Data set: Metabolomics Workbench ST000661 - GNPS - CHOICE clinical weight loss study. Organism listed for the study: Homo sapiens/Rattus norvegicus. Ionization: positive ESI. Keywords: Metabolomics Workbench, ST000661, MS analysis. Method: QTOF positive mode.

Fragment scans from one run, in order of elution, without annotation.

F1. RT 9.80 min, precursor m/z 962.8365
962.8307 : 100.0; 633.5801 : 29.6; 615.4941 : 21.3; 911.8138 : 18.6; 927.8046 : 16.1; 645.5429 : 13.0; 599.5002 : 8.8; 909.7857 : 8.4; 601.5209 : 5.5; 629.5503 : 5.4; 945.7986 : 5.0; 617.5146 : 4.6; 643.5245 : 4.4; 944.7988 : 3.1

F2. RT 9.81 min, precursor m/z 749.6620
749.6638 : 100.0; 577.5230 : 34.2; 467.4076 : 33.6; 493.4224 : 27.5; 549.4897 : 12.2; 495.4468 : 11.6; 521.4478 : 5.8; 265.2571 : 4.3; 467.3834 : 3.5; 465.9554 : 2.8; 731.6667 : 2.6; 605.5567 : 2.4; 551.5087 : 2.3; 183.1811 : 2.0

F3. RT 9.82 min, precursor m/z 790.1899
771.6567 : 100.0; 264.2672 : 49.6; 492.4108 : 38.8; 519.4445 : 25.5; 493.4307 : 22.8; 575.4948 : 22.4; 265.2789 : 21.3; 547.4708 : 17.5; 515.4099 : 17.0; 491.3998 : 16.6; 600.5000 : 13.4; 492.4488 : 12.4; 268.2660 : 9.2; 600.5183 : 9.1

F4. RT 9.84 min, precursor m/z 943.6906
604.5366 : 100.0; 603.5320 : 91.2; 602.5206 : 28.2; 926.7960 : 25.3; 601.5223 : 25.0; 339.2910 : 18.9; 195.0354 : 17.8; 644.5270 : 17.3; 626.5189 : 16.5; 625.5163 : 11.3; 599.5040 : 10.8; 598.4858 : 10.8; 630.5510 : 10.5; 646.5425 : 9.7

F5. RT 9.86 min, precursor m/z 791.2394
519.4417 : 100.0; 601.5165 : 64.4; 575.4952 : 60.7; 493.4198 : 47.2; 495.4410 : 43.6; 603.5369 : 37.6; 491.4052 : 26.9; 547.4733 : 25.6; 773.6581 : 25.3; 775.6561 : 18.1; 605.5583 : 16.0; 603.5068 : 9.6; 547.4581 : 9.1; 521.4399 : 8.9

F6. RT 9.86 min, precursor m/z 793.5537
576.5068 : 100.0; 496.4442 : 84.8; 520.4442 : 84.8; 495.4410 : 63.5; 519.4408 : 55.2; 575.5029 : 47.2; 548.4752 : 37.7; 604.5374 : 32.1; 547.4714 : 20.4; 494.4290 : 19.5; 492.4131 : 15.7; 493.4249 : 14.9; 603.5342 : 12.5; 491.4097 : 11.3

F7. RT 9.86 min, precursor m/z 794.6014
577.5097 : 100.0; 496.4439 : 87.4; 520.4438 : 81.5; 521.4476 : 78.0; 497.4467 : 75.4; 576.5062 : 73.1; 495.4388 : 50.1; 605.5401 : 35.1; 549.4781 : 31.8; 548.4747 : 28.8; 519.4404 : 26.5; 604.5380 : 21.5; 493.4183 : 20.9; 494.4276 : 19.0

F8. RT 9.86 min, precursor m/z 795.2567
577.5082 : 100.0; 521.4463 : 77.1; 497.4470 : 74.2; 496.4435 : 69.8; 520.4427 : 64.5; 576.5049 : 61.7; 495.4382 : 37.0; 605.5395 : 34.4; 549.4788 : 34.2; 548.4774 : 22.0; 519.4426 : 19.5; 493.4146 : 17.1; 494.4266 : 16.3; 492.4164 : 14.8

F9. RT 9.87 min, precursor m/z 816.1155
797.6729 : 100.0; 599.5334 : 25.1; 519.4485 : 20.4; 265.2629 : 17.6; 264.2657 : 13.9; 184.0738 : 9.8; 797.6314 : 9.6; 622.0456 : 8.5; 597.4680 : 8.3; 541.4233 : 7.9; 531.5285 : 7.9; 521.4689 : 7.8; 262.2591 : 7.4; 604.0458 : 5.6

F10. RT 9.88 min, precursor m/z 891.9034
618.5157 : 100.0; 578.5169 : 87.2; 874.7557 : 80.7; 592.5068 : 63.0; 617.5159 : 51.1; 577.5153 : 44.8; 856.7327 : 40.2; 591.4952 : 37.7; 580.5331 : 31.9; 604.5330 : 31.8; 559.4748 : 30.6; 576.5070 : 27.1; 599.5004 : 23.1; 602.5210 : 20.0

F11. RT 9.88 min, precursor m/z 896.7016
599.4976 : 100.0; 879.7360 : 76.2; 598.4907 : 55.6; 601.5098 : 47.7; 600.5066 : 45.4; 597.4851 : 29.4; 574.4889 : 27.3; 575.4933 : 24.2; 573.4883 : 10.7; 625.5087 : 7.2; 337.2732 : 7.1; 861.7262 : 6.9; 624.5044 : 6.4; 338.2780 : 5.0

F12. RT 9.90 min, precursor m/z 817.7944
519.4405 : 100.0; 520.4412 : 80.3; 600.5054 : 67.2; 601.5197 : 55.8; 800.6797 : 44.8; 521.4589 : 41.3; 547.4757 : 27.5; 599.5086 : 24.7; 573.4903 : 17.0; 545.4608 : 15.9; 575.5044 : 13.2; 801.6924 : 12.0; 518.4254 : 10.8; 578.5145 : 9.6
